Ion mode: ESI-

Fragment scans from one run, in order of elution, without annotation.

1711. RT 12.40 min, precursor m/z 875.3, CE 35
<625.8, 7.6> <668.1, 10.8> <710.1, 25.9>
<727.3, 18.0> <727.9, 100.0> <810.5, 2.0>
<827.1, 2.1> <828.1, 11.8> <828.8, 72.4>

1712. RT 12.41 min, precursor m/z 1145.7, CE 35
<493.0, 4.1> <587.3, 2.2> <668.1, 11.7>
<691.8, 3.8> <710.2, 3.2> <763.6, 4.8>
<841.9, 7.0> <915.5, 3.1> <935.1, 8.0>
<943.0, 2.9> <1041.1, 100.0> <1041.7, 2.8>
<1054.5, 3.5> <1076.4, 3.2> <1081.5, 24.1>
<1091.5, 2.2> <1097.4, 4.5> <1098.6, 14.6>
<1099.3, 18.0> <1129.2, 6.9>

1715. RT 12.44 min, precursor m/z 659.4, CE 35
<590.0, 2.9> <599.4, 100.0> <600.5, 28.6>
<613.6, 2.5>

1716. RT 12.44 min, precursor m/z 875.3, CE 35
<626.0, 4.6> <652.3, 2.2> <668.2, 13.1>
<709.9, 26.4> <727.3, 14.6> <728.0, 100.0>
<828.7, 97.9> <829.7, 2.0>

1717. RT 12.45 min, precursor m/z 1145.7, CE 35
<531.8, 6.3> <668.1, 3.3> <679.0, 4.9>
<857.1, 7.7> <867.1, 4.2> <944.1, 3.6>
<957.7, 2.8> <1009.7, 6.4> <1011.9, 3.8>
<1041.2, 100.0> <1044.9, 6.6> <1054.6, 6.1>
<1076.5, 3.1> <1081.6, 15.6> <1098.0, 6.2>
<1099.0, 35.5> <1100.3, 3.3> <1125.0, 4.1>
<1125.7, 3.3> <1128.4, 3.1>

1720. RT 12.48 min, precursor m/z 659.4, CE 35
<599.3, 100.0> <600.3, 28.0> <612.8, 3.5>

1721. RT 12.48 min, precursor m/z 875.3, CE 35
<625.7, 5.9> <668.0, 9.0> <710.0, 23.9>
<727.8, 100.0> <827.6, 4.9> <828.2, 3.6>
<828.9, 80.4>

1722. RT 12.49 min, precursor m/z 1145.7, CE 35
<779.7, 5.8> <857.1, 4.6> <907.0, 5.7>
<925.8, 3.5> <936.0, 2.5> <963.5, 2.5>
<1027.0, 4.4> <1041.3, 100.0> <1064.9, 5.7>
<1078.1, 10.8> <1081.1, 10.9> <1081.8, 15.6>
<1092.5, 4.3> <1098.5, 18.3> <1099.5, 4.0>
<1108.9, 2.9> <1114.4, 3.1> <1125.3, 2.1>

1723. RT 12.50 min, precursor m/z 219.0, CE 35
<160.9, 100.0> <161.9, 5.6> <173.0, 3.5>
<175.0, 3.7>

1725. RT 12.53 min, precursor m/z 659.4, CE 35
<599.3, 100.0> <600.3, 36.9> <613.2, 3.4>

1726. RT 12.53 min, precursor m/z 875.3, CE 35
<625.7, 4.7> <668.2, 8.4> <710.0, 20.5>
<727.8, 100.0> <828.1, 14.5> <828.8, 61.2>

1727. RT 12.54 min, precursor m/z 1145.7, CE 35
<508.0, 3.6> <605.0, 6.2> <802.6, 5.4>
<857.3, 11.8> <923.1, 3.8> <1024.5, 6.6>
<1041.3, 100.0> <1053.1, 2.6> <1071.4, 3.9>
<1081.3, 29.8> <1098.3, 16.1> <1099.1, 23.1>
<1102.2, 5.3> <1109.8, 2.7> <1122.7, 8.0>
<1125.4, 10.0> <1127.7, 2.1>
